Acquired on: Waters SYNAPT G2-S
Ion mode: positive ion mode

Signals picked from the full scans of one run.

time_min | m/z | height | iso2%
5.38 | 654.960 | 5.8e2 | -
5.38 | 494.034 | 5.7e2 | -
5.38 | 846.042 | 5.5e2 | -
5.41 | 720.014 | 1.6e3 | -
5.41 | 256.053 | 1.3e3 | -
5.41 | 836.543 | 1.0e3 | -
5.41 | 384.067 | 7.7e2 | -
5.41 | 720.515 | 5.5e2 | -
5.41 | 785.983 | 5.1e2 | -
5.43 | 256.067 | 8.8e2 | -
5.43 | 664.999 | 5.7e2 | -
5.44 | 652.053 | 1.9e3 | -
5.44 | 488.046 | 1.9e3 | -
5.44 | 816.056 | 1.8e3 | -
5.44 | 734.055 | 1.7e3 | -
5.44 | 746.997 | 6.3e2 | -
5.44 | 801.495 | 5.5e2 | -
5.46 | 834.515 | 3.0e3 | -
5.46 | 793.510 | 1.4e3 | -
5.46 | 799.049 | 9.3e2 | -
5.46 | 347.094 | 5.5e2 | -
5.46 | 821.034 | 5.3e2 | -
5.46 | 202.056 | 5.3e2 | -
5.48 | 126.022 | 1.7e3 | -
5.48 | 185.960 | 1.2e3 | -
5.48 | 309.055 | 1.2e3 | -
5.48 | 349.966 | 1.1e3 | -
5.48 | 472.152 | 8.8e2 | -
5.48 | 685.966 | 8.6e2 | -
5.48 | 532.172 | 8.0e2 | -
5.48 | 603.962 | 7.7e2 | -
5.48 | 554.156 | 7.5e2 | -
5.48 | 767.965 | 6.2e2 | -
5.48 | 595.045 | 5.4e2 | -
5.50 | 359.030 | 2.6e3 | -
5.50 | 185.030 | 2.0e3 | -
5.50 | 203.053 | 2.0e3 | -
5.50 | 620.971 | 2.0e3 | -
5.50 | 263.074 | 1.5e3 | -
5.50 | 545.015 | 1.3e3 | -
5.50 | 463.015 | 1.1e3 | -
5.50 | 248.149 | 1.1e3 | -
5.50 | 687.043 | 8.3e2 | -
5.50 | 374.962 | 8.3e2 | -
5.50 | 226.144 | 6.9e2 | -
5.50 | 614.176 | 5.7e2 | -
5.50 | 575.029 | 5.6e2 | -
5.50 | 837.003 | 5.2e2 | -
5.51 | 128.954 | 2.2e3 | -
5.51 | 467.162 | 2.0e3 | -
5.51 | 511.042 | 1.7e3 | -
5.51 | 292.959 | 1.6e3 | -
5.51 | 370.051 | 1.5e3 | -
5.51 | 643.066 | 1.2e3 | -
5.51 | 119.008 | 1.2e3 | -
5.51 | 675.044 | 1.1e3 | -
5.51 | 315.053 | 9.4e2 | -
5.51 | 349.037 | 8.7e2 | -
5.51 | 757.049 | 7.7e2 | -
5.51 | 379.122 | 7.3e2 | -
5.51 | 373.051 | 7.3e2 | -
5.51 | 725.067 | 7.2e2 | -
5.51 | 317.109 | 7.1e2 | -
5.51 | 561.060 | 6.8e2 | -
5.51 | 221.050 | 6.5e2 | -
5.51 | 223.055 | 6.4e2 | -
5.51 | 779.030 | 6.3e2 | -
5.51 | 591.001 | 6.3e2 | -
5.51 | 533.024 | 6.1e2 | -
5.51 | 355.124 | 5.3e2 | -
5.51 | 451.019 | 5.1e2 | -
5.53 | 141.066 | 2.3e3 | -
5.53 | 397.057 | 1.5e3 | -
5.53 | 276.093 | 1.5e3 | -
5.53 | 277.999 | 1.3e3 | -
5.53 | 489.143 | 1.1e3 | -
5.53 | 584.028 | 1.1e3 | -
5.53 | 195.996 | 1.0e3 | -
5.53 | 205.056 | 9.4e2 | -
5.53 | 206.042 | 7.9e2 | -
5.53 | 256.017 | 7.4e2 | -
5.53 | 248.099 | 7.3e2 | -
5.53 | 291.092 | 6.8e2 | -
5.53 | 239.139 | 6.7e2 | -
5.53 | 299.072 | 6.3e2 | -
5.53 | 697.028 | 6.3e2 | -
5.53 | 524.008 | 6.0e2 | -
5.53 | 295.125 | 5.6e2 | -
5.53 | 442.004 | 5.3e2 | -
5.53 | 250.066 | 5.2e2 | -
5.55 | 174.014 | 2.6e3 | -
5.55 | 338.019 | 1.7e3 | -
5.55 | 218.052 | 1.3e3 | -
5.55 | 344.997 | 1.3e3 | -
5.55 | 481.153 | 8.9e2 | -
5.55 | 252.028 | 8.3e2 | -
5.55 | 331.124 | 8.0e2 | -
5.55 | 520.036 | 5.1e2 | -
5.56 | 180.991 | 2.4e3 | -
5.56 | 219.036 | 1.9e3 | -
5.56 | 158.019 | 1.2e3 | -
5.56 | 262.993 | 9.8e2 | -
5.56 | 309.143 | 9.7e2 | -
5.56 | 356.031 | 8.3e2 | -
5.56 | 274.028 | 8.0e2 | -
5.56 | 116.992 | 7.7e2 | -
5.58 | 192.025 | 2.5e3 | -
5.58 | 369.106 | 1.4e3 | -
5.58 | 433.143 | 1.1e3 | -
5.58 | 162.014 | 1.1e3 | -
5.58 | 194.043 | 6.1e2 | -
5.58 | 196.965 | 5.7e2 | -
5.58 | 114.055 | 5.6e2 | -
5.60 | 249.025 | 1.9e3 | -
5.60 | 242.051 | 1.7e3 | -
5.60 | 233.064 | 1.3e3 | -
5.60 | 325.140 | 1.2e3 | -
5.60 | 317.122 | 7.5e2 | -
5.60 | 276.144 | 6.5e2 | -
5.62 | 226.116 | 1.6e3 | -
5.62 | 331.039 | 1.0e3 | -
5.62 | 166.084 | 8.0e2 | -
5.62 | 779.151 | 8.0e2 | -
5.62 | 347.131 | 7.1e2 | -
5.62 | 242.091 | 5.8e2 | -
5.63 | 251.137 | 1.7e3 | -
5.63 | 263.136 | 9.6e2 | -
5.63 | 190.045 | 6.6e2 | -
5.63 | 267.110 | 6.2e2 | -
5.63 | 433.118 | 5.5e2 | -
5.63 | 256.090 | 5.2e2 | -
5.63 | 267.143 | 5.1e2 | -
5.65 | 209.117 | 1.1e3 | -
5.65 | 220.069 | 1.1e3 | -
5.65 | 139.123 | 7.4e2 | -
5.65 | 167.118 | 6.8e2 | -
5.65 | 307.065 | 5.9e2 | -
5.65 | 258.024 | 5.5e2 | -
5.68 | 427.136 | 2.5e3 | -
5.68 | 227.128 | 1.3e3 | -
5.68 | 337.090 | 1.2e3 | -
5.68 | 191.106 | 1.0e3 | -
5.68 | 258.133 | 1.0e3 | -
5.68 | 174.087 | 9.0e2 | -
5.68 | 780.149 | 6.5e2 | 42
5.70 | 293.063 | 2.1e3 | -
5.70 | 255.065 | 1.3e3 | -
5.70 | 255.134 | 1.1e3 | -
5.70 | 431.097 | 1.0e3 | -
5.70 | 453.078 | 5.2e2 | -
5.71 | 671.079 | 3.0e3 | -
5.71 | 157.061 | 2.3e3 | -
5.71 | 378.983 | 1.7e3 | 18
5.71 | 221.003 | 1.0e3 | -
5.71 | 236.149 | 5.8e2 | -
5.71 | 171.003 | 5.4e2 | -
5.73 | 687.052 | 2.2e3 | -
5.73 | 164.995 | 1.7e3 | -
5.73 | 216.032 | 1.7e3 | -
5.73 | 111.055 | 1.3e3 | -
5.73 | 141.066 | 1.2e3 | -
5.73 | 649.097 | 1.1e3 | -
5.73 | 684.114 | 6.4e2 | -
5.75 | 123.055 | 3.0e3 | -
5.75 | 270.181 | 3.0e3 | -
5.75 | 186.087 | 1.7e3 | -
5.75 | 262.038 | 1.3e3 | -
5.75 | 199.021 | 9.8e2 | -
5.75 | 136.076 | 7.5e2 | -
5.76 | 201.073 | 2.5e3 | -
5.76 | 355.263 | 1.2e3 | -
5.76 | 183.074 | 1.0e3 | -
5.76 | 333.142 | 9.3e2 | -
5.78 | 355.264 | 1.7e3 | -
5.78 | 382.050 | 1.7e3 | -
5.78 | 221.128 | 1.1e3 | -
5.78 | 307.137 | 1.0e3 | -
5.78 | 187.045 | 9.9e2 | -
5.78 | 181.038 | 9.4e2 | -
5.78 | 146.118 | 8.7e2 | -
5.78 | 238.074 | 8.5e2 | -
5.78 | 373.273 | 7.6e2 | -
5.78 | 323.111 | 7.3e2 | -
5.78 | 593.331 | 7.1e2 | -
5.78 | 262.077 | 5.1e2 | -
5.80 | 132.102 | 1.5e3 | -
5.80 | 398.024 | 1.4e3 | -
5.80 | 294.181 | 6.8e2 | -
5.80 | 758.217 | 6.1e2 | -
5.80 | 727.363 | 6.1e2 | -
5.82 | 254.111 | 2.3e3 | -
5.82 | 240.095 | 2.0e3 | 27
5.82 | 200.011 | 1.3e3 | -
5.82 | 146.081 | 1.2e3 | -
5.82 | 100.076 | 7.7e2 | -
5.82 | 270.085 | 6.5e2 | -
5.83 | 304.166 | 2.0e3 | -
5.83 | 269.111 | 1.3e3 | -
5.83 | 227.103 | 6.9e2 | -
5.83 | 285.084 | 5.3e2 | -
